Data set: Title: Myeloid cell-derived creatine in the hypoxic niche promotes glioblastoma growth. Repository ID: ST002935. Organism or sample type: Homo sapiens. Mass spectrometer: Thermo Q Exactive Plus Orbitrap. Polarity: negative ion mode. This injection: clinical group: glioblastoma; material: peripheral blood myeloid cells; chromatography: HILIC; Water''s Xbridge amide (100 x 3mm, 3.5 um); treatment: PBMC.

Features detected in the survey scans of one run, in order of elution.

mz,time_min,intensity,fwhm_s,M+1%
125.025,7.52,3.2e4,16,-
181.072,7.56,3.4e4,64,-
117.056,7.59,8.3e4,84,-
402.007,7.59,2.7e4,14,-
209.005,7.62,2.3e4,14,-
157.087,7.66,6.5e4,80,-
82.030,7.69,3.8e4,84,-
119.031,7.72,2.3e5,40,-
297.244,7.72,3.7e4,84,-
181.035,7.72,3.4e4,40,-
157.198,7.72,3.1e4,46,-
88.936,7.72,2.8e4,14,-
256.060,7.79,7.3e4,14,-
156.986,7.79,4.3e4,24,-
155.046,7.79,3.4e4,38,-
120.013,7.79,3.2e4,18,-
157.044,7.79,3.1e4,48,-
230.923,7.79,2.6e4,24,-
151.015,7.79,2.5e4,26,-
118.899,7.82,6.5e4,22,-
141.025,7.82,3.3e4,26,-
133.051,7.82,2.9e4,28,-
94.039,7.82,2.7e4,68,-
93.348,7.82,1.8e4,32,-
60.020,7.86,5.6e4,18,-
222.135,7.86,4.5e4,12,-
75.028,7.86,3.0e4,26,-
149.061,7.86,2.8e4,30,-
187.002,7.86,2.3e4,22,-
203.023,7.89,6.6e4,42,-
141.012,7.89,5.9e4,50,-
138.020,7.89,3.9e4,22,-
248.973,7.89,3.9e4,58,-
165.075,7.89,2.9e4,20,-
223.082,7.89,2.9e4,10,-
219.007,7.89,2.7e4,52,-
86.025,7.89,2.7e4,60,-
119.082,7.89,2.4e4,8,-
60.005,7.89,2.1e4,52,-
314.980,7.92,1.1e5,52,-
